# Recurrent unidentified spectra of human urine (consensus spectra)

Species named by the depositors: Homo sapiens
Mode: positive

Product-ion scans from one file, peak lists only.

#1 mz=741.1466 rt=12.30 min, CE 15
390.050 = 1000; 389.082 = 469; 407.091 = 200; 330.029 = 122; 302.033 = 99;
302.052 = 61; 176.071 = 55; 198.054 = 48; 408.061 = 47; 565.112 = 46;
178.226 = 43; 701.275 = 41; 348.041 = 35; 566.979 = 35; 412.724 = 34;
665.916 = 33; 452.191 = 31; 467.363 = 31

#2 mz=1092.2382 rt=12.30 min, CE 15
390.050 = 1000; 389.082 = 341; 565.116 = 270; 178.227 = 164; 407.093 = 132;
198.053 = 72; 408.061 = 71; 776.847 = 45; 876.998 = 45; 666.407 = 44;
217.106 = 44; 461.144 = 42; 831.343 = 42; 452.315 = 41; 1080.297 = 40;
181.881 = 40; 168.086 = 40; 664.052 = 39; 330.078 = 39; 391.019 = 38;
373.902 = 36; 275.842 = 35; 131.081 = 28; 131.868 = 23

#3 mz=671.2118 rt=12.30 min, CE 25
671.211 = 1000; 495.183 = 49; 473.195 = 25; 653.199 = 20; 279.130 = 13;
513.143 = 13; 301.114 = 12; 211.963 = 11; 208.975 = 10; 325.304 = 10;
552.710 = 9; 175.110 = 8; 149.118 = 8; 146.121 = 8; 78.897 = 6;
168.017 = 5

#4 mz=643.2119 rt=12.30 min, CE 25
467.181 = 1000; 301.113 = 40

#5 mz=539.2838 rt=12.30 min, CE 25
220.108 = 1000; 235.156 = 943; 263.151 = 907; 495.293 = 543; 376.235 = 288;
539.286 = 116; 177.055 = 74; 238.221 = 64; 405.198 = 63; 424.869 = 62;
111.005 = 61; 277.164 = 59; 245.144 = 54; 206.076 = 52; 131.946 = 47;
278.790 = 46; 265.286 = 44; 118.838 = 33

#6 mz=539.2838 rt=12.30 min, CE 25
263.151 = 1000; 220.109 = 667; 235.156 = 570; 376.236 = 351; 495.294 = 225;
177.055 = 68; 302.929 = 62; 396.227 = 62; 287.040 = 62; 91.881 = 60;
348.243 = 59; 495.242 = 56; 438.933 = 54; 141.117 = 38; 57.940 = 37

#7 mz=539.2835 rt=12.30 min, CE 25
263.151 = 1000; 220.109 = 697; 235.156 = 552; 376.235 = 315; 495.293 = 103;
396.226 = 75; 177.055 = 62; 477.282 = 61; 380.958 = 53; 362.948 = 48;
105.022 = 47; 256.735 = 46; 534.838 = 45; 334.326 = 44; 65.994 = 43;
332.763 = 43; 442.823 = 43; 222.051 = 42; 244.142 = 40; 172.105 = 39;
365.011 = 39; 147.949 = 38; 433.684 = 38; 152.950 = 36; 178.208 = 31;
382.913 = 27

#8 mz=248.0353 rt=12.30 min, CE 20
225.020 = 1000; 179.014 = 811; 167.998 = 230; 248.035 = 225; 197.024 = 188;
243.031 = 161; 188.071 = 145; 170.014 = 133; 224.928 = 125; 207.017 = 98;
138.099 = 79; 184.064 = 78; 132.081 = 77; 225.080 = 64; 230.082 = 63;
191.014 = 60; 224.060 = 58; 225.042 = 46; 198.970 = 44; 115.856 = 43;
158.854 = 43; 122.855 = 42; 168.097 = 42; 198.002 = 40; 228.190 = 24;
73.893 = 23

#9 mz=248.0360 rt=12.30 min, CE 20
225.020 = 1000; 179.014 = 749; 167.998 = 315; 197.025 = 244; 248.036 = 212;
207.017 = 201; 170.014 = 141; 243.030 = 138; 222.019 = 115; 200.018 = 115;
224.928 = 82; 225.043 = 60; 186.009 = 49; 138.100 = 47; 188.071 = 46;
191.014 = 45; 225.080 = 41; 195.009 = 40; 105.096 = 38; 234.737 = 36;
239.035 = 30; 144.108 = 26; 140.881 = 22

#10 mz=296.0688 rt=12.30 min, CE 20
296.067 = 1000; 272.991 = 368; 252.041 = 251; 208.014 = 141; 119.049 = 108;
252.111 = 82; 273.027 = 77; 268.049 = 58; 176.103 = 57; 254.981 = 52;
273.988 = 51; 211.004 = 49; 214.917 = 44; 272.882 = 43; 270.121 = 42;
278.139 = 39; 232.930 = 36; 268.012 = 35; 255.031 = 34; 294.051 = 32;
254.069 = 32; 247.762 = 32; 270.000 = 32; 227.802 = 30; 83.102 = 29;
147.947 = 28; 273.042 = 28; 82.031 = 20; 245.022 = 20; 84.002 = 18

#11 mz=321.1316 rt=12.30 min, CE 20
321.132 = 1000; 277.097 = 62; 130.065 = 43; 233.071 = 33; 275.042 = 32;
254.012 = 31; 256.909 = 25; 82.083 = 25; 212.239 = 25; 258.038 = 24;
227.203 = 23; 303.072 = 23; 112.898 = 22; 250.213 = 20; 248.974 = 20;
228.746 = 15

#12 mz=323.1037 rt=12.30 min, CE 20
277.096 = 1000; 233.070 = 69; 323.108 = 34; 251.080 = 23; 234.094 = 21;
295.105 = 20

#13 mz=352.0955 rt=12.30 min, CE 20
267.080 = 1000; 285.090 = 667; 226.053 = 185; 267.042 = 142; 114.066 = 125;
329.324 = 72; 176.071 = 72; 270.077 = 51; 184.074 = 51; 242.046 = 44;
345.236 = 43; 108.857 = 43; 164.003 = 41; 178.226 = 37; 282.724 = 36;
326.404 = 36; 301.112 = 36; 156.861 = 35; 306.756 = 35; 310.798 = 34;
192.835 = 33; 330.190 = 32; 110.012 = 31; 74.917 = 30; 296.252 = 29;
69.901 = 22

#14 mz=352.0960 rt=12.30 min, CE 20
285.090 = 1000; 267.079 = 464; 329.324 = 248; 226.053 = 176; 114.066 = 116;
267.042 = 112; 270.078 = 99; 93.037 = 74; 200.037 = 45; 321.885 = 42;
224.959 = 39; 306.911 = 38; 113.988 = 26; 214.165 = 24

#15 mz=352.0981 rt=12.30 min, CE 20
267.080 = 1000; 285.090 = 636; 226.053 = 214; 114.066 = 126; 178.226 = 51;
270.078 = 49; 176.071 = 49; 308.105 = 36; 346.360 = 36; 329.324 = 34;
341.292 = 31; 53.956 = 30; 68.009 = 28

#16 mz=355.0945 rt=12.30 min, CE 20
270.078 = 1000; 269.118 = 275; 288.088 = 162; 251.107 = 155; 308.900 = 121;
203.036 = 109; 185.025 = 68; 285.010 = 49; 287.128 = 47; 313.107 = 39;
331.917 = 31; 268.061 = 21

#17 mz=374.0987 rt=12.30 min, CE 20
270.078 = 1000; 288.088 = 166; 333.144 = 57; 203.036 = 53; 356.076 = 33;
291.038 = 31; 271.078 = 27; 106.882 = 27; 198.052 = 26; 251.059 = 26;
314.198 = 25; 235.087 = 25; 198.112 = 24

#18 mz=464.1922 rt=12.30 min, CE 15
213.091 = 1000; 464.192 = 27

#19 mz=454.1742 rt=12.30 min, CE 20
261.116 = 1000; 278.142 = 862; 454.175 = 209; 178.227 = 156; 201.113 = 58;
412.314 = 53; 335.087 = 50; 183.102 = 50; 182.113 = 49; 325.357 = 48;
442.811 = 47; 239.003 = 47; 94.121 = 46; 387.059 = 43; 79.969 = 32;
149.176 = 29; 71.034 = 28; 112.083 = 28

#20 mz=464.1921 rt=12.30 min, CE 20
213.091 = 1000; 288.123 = 29

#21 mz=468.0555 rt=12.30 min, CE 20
408.023 = 1000; 292.992 = 765; 292.011 = 704; 248.033 = 599; 117.085 = 419;
304.012 = 368; 206.012 = 196; 292.156 = 174; 320.007 = 160; 277.996 = 159;
311.003 = 138; 332.007 = 133; 291.206 = 132; 293.011 = 126; 204.976 = 107;
292.050 = 104; 427.036 = 101; 362.018 = 93; 284.022 = 92; 292.119 = 88;
390.011 = 86; 305.992 = 82; 311.045 = 80; 409.022 = 80; 348.002 = 69;
267.053 = 63; 234.006 = 63; 213.935 = 63; 363.735 = 61; 439.846 = 60;
426.033 = 60; 335.305 = 60; 121.981 = 59; 140.163 = 58; 345.324 = 58;
400.280 = 57

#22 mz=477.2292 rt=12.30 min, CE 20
477.230 = 1000; 178.214 = 38; 301.156 = 28; 195.167 = 17; 310.919 = 16;
174.005 = 16; 222.902 = 15; 81.939 = 15; 95.965 = 14; 299.807 = 14;
140.951 = 13; 150.991 = 12; 227.199 = 10; 261.168 = 10

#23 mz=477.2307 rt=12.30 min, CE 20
477.231 = 1000; 178.227 = 41; 465.461 = 24; 232.092 = 23; 129.849 = 23;
245.117 = 22; 362.271 = 22; 82.995 = 22; 243.265 = 21; 50.930 = 20;
217.011 = 19; 190.096 = 18

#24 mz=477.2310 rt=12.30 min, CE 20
477.231 = 1000; 301.155 = 26; 419.951 = 22; 138.942 = 18; 148.156 = 15;
147.992 = 11

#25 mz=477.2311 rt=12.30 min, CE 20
477.231 = 1000; 301.156 = 39; 301.105 = 19; 239.810 = 17; 474.818 = 17;
201.144 = 16; 174.807 = 16; 152.819 = 15; 339.926 = 10; 218.081 = 9

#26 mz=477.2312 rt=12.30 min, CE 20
477.231 = 1000; 178.227 = 42; 273.267 = 12; 284.072 = 11; 345.682 = 11;
305.913 = 11; 433.170 = 11; 142.045 = 10; 106.982 = 10; 442.140 = 10;
388.980 = 9; 89.927 = 9; 163.832 = 9; 192.050 = 8; 294.786 = 8;
156.060 = 7; 134.975 = 6; 58.994 = 5

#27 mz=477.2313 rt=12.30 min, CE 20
477.231 = 1000; 301.104 = 34; 280.141 = 26; 335.089 = 23; 357.032 = 22;
442.688 = 21; 319.396 = 21; 419.010 = 18; 132.896 = 17; 130.148 = 16;
275.789 = 12; 82.885 = 11; 177.167 = 11

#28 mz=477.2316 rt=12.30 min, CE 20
477.231 = 1000; 301.034 = 15; 241.105 = 15; 336.741 = 14; 184.203 = 13;
99.100 = 13; 69.950 = 13; 293.771 = 13; 387.267 = 13; 94.021 = 12;
221.812 = 12; 296.770 = 12; 297.978 = 12; 430.087 = 12; 364.994 = 11;
269.297 = 7; 127.103 = 7; 62.932 = 7; 278.767 = 7; 102.128 = 7;
59.942 = 7

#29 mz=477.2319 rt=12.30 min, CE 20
477.231 = 1000; 167.976 = 26; 301.155 = 25; 279.141 = 24; 347.969 = 23;
262.707 = 23; 96.894 = 19; 146.100 = 17; 215.124 = 13; 67.925 = 13

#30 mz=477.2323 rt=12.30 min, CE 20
477.232 = 1000; 178.228 = 31; 413.149 = 18; 399.899 = 18; 312.886 = 16;
98.075 = 16; 277.207 = 16; 151.852 = 15; 460.748 = 15; 145.979 = 14;
107.924 = 14; 55.924 = 11; 57.945 = 9; 80.042 = 9; 100.864 = 9
